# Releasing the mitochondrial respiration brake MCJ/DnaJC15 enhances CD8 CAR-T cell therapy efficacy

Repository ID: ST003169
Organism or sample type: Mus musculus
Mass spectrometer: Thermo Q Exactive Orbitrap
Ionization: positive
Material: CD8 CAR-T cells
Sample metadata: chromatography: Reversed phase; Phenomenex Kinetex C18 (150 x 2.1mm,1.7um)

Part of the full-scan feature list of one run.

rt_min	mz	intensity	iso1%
0.04	118.528	4.4e5	-
0.04	68.993	3.7e5	-
0.04	110.521	9.9e4	-
0.05	99.014	6.1e5	-
0.09	159.969	5.5e5	-
0.09	157.999	6.7e4	-
0.09	112.520	5.7e4	-
0.11	159.969	5.2e5	4
0.12	90.507	6.5e5	-
0.12	157.999	6.2e4	-
0.13	125.986	4.9e5	-
0.15	90.009	4.3e5	-
0.19	186.956	6.4e5	-
0.21	99.014	4.4e5	-
0.21	157.999	6.9e4	-
0.24	102.034	9.5e5	-
0.24	112.520	5.2e4	-
0.25	90.507	6.5e5	-
0.25	83.038	9.4e4	-
0.26	78.999	5.8e4	-
0.26	158.006	1.1e5	-
0.28	90.507	5.8e5	-
0.28	159.969	4.6e5	-
0.30	90.507	6.6e5	-
0.32	241.884	5.7e4	-
0.33	323.926	6.4e4	-
0.34	83.039	4.9e4	-
0.34	91.028	1.9e5	-
0.34	159.965	9.4e4	-
0.35	102.034	9.5e5	-
0.35	148.019	5.8e5	-
0.35	303.884	6.4e4	-
0.39	282.910	9.0e4	-
0.39	236.939	1.1e5	-
0.39	149.956	9.9e4	-
0.43	91.028	1.8e5	-
0.47	111.020	1.0e6	-
0.47	148.977	1.7e5	-
0.50	89.509	5.8e4	-
0.51	186.956	8.6e5	-
0.51	176.972	3.0e5	-
0.52	89.505	7.0e4	-
0.52	113.964	1.3e6	-
0.52	183.988	9.6e4	-
0.53	159.962	6.8e4	-
0.53	349.609	3.6e5	-
0.53	329.930	2.5e5	-
0.53	323.926	1.3e5	-
0.53	529.368	9.4e4	-
0.53	343.940	8.5e4	-
0.53	505.886	6.5e4	-
0.53	369.288	5.7e4	-
0.53	358.940	5.5e4	-
0.53	535.863	4.9e4	-
0.53	89.509	4.9e4	-
0.54	111.020	1.1e6	-
0.54	343.605	5.6e5	-
0.54	337.602	5.5e5	-
0.54	331.598	2.8e5	-
0.54	355.612	2.7e5	-
0.54	351.277	1.7e5	-
0.54	363.284	1.1e5	-
0.54	514.891	8.8e4	-
0.54	339.261	7.3e4	-
0.54	523.896	6.4e4	-
0.54	345.265	5.4e4	-
0.54	337.937	5.3e4	-
0.54	333.258	5.2e4	-
0.54	339.270	4.9e4	-
0.54	448.291	2.0e5	-
0.54	357.281	1.4e5	-
0.54	346.933	1.3e5	-
0.54	345.274	1.2e5	-
0.54	325.594	7.1e4	-
0.55	330.984	2.3e5	-
0.55	235.980	9.4e4	-
0.55	198.001	1.3e6	-
0.55	388.913	2.5e5	-
0.55	272.943	2.0e5	-
0.55	383.977	1.9e5	-
0.55	279.909	1.6e5	-
0.56	179.990	5.9e5	-
0.56	300.938	3.0e5	-
0.56	225.996	2.6e5	-
0.57	289.456	3.7e5	-
0.57	301.930	7.9e5	-
0.57	487.923	6.8e5	-
0.57	464.920	6.2e5	-
0.57	301.459	4.5e5	-
0.58	208.506	1.0e6	-
0.58	575.897	6.7e5	-
0.58	176.009	6.6e5	-
0.58	502.899	6.3e5	-
0.58	345.917	1.2e6	-
0.58	206.474	1.1e6	-
0.58	274.466	1.1e6	-
0.58	435.909	1.1e6	-
0.58	221.995	1.0e6	-
0.58	580.889	9.5e5	-
0.58	624.900	8.7e5	-
